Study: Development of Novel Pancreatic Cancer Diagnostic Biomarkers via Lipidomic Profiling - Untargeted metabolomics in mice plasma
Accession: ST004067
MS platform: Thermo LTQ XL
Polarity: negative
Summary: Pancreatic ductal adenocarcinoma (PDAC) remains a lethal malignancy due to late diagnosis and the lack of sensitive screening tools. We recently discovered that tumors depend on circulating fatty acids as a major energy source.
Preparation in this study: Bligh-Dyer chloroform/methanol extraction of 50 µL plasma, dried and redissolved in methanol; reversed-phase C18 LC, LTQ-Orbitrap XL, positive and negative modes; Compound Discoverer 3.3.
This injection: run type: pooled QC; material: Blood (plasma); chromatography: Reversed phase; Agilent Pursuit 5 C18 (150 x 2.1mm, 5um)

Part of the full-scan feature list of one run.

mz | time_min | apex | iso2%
527.4 | 8.67 | 1.3e5 | -
674.6 | 8.67 | 5.2e4 | -
700.6 | 8.67 | 3.3e4 | -
710.6 | 8.69 | 2.1e5 | -
229.1 | 8.69 | 4.9e4 | -
243.2 | 8.80 | 5.5e4 | -
201.1 | 8.80 | 4.3e4 | -
173.1 | 8.81 | 6.2e4 | -
229.2 | 8.81 | 6.2e4 | -
299.3 | 8.81 | 6.1e4 | -
285.2 | 8.81 | 6.0e4 | -
257.2 | 8.81 | 5.8e4 | -
778.6 | 8.81 | 5.6e4 | -
271.2 | 8.81 | 5.3e4 | -
115.3 | 8.81 | 5.1e4 | -
313.3 | 8.81 | 5.1e4 | -
327.3 | 8.81 | 4.9e4 | -
187.1 | 8.81 | 4.7e4 | -
678.6 | 8.81 | 4.7e4 | -
139.0 | 8.81 | 4.5e4 | -
145.9 | 8.81 | 4.4e4 | -
355.3 | 8.81 | 4.3e4 | -
341.3 | 8.81 | 4.3e4 | -
215.1 | 8.81 | 4.0e4 | -
383.4 | 8.81 | 3.4e4 | -
369.3 | 8.82 | 3.4e4 | -
571.5 | 8.84 | 2.8e5 | -
229.2 | 8.94 | 4.4e4 | -
155.0 | 9.00 | 2.4e4 | -
249.0 | 9.02 | 5.0e4 | -
113.0 | 9.04 | 1.6e5 | -
229.1 | 9.04 | 3.8e4 | -
181.0 | 9.04 | 3.4e4 | -
157.0 | 9.04 | 2.6e4 | -
316.9 | 9.04 | 2.6e4 | -
229.1 | 9.12 | 4.2e4 | -
115.3 | 9.13 | 3.2e4 | -
495.3 | 9.15 | 5.5e4 | -
115.3 | 9.15 | 2.4e4 | -
842.7 | 9.19 | 4.3e4 | -
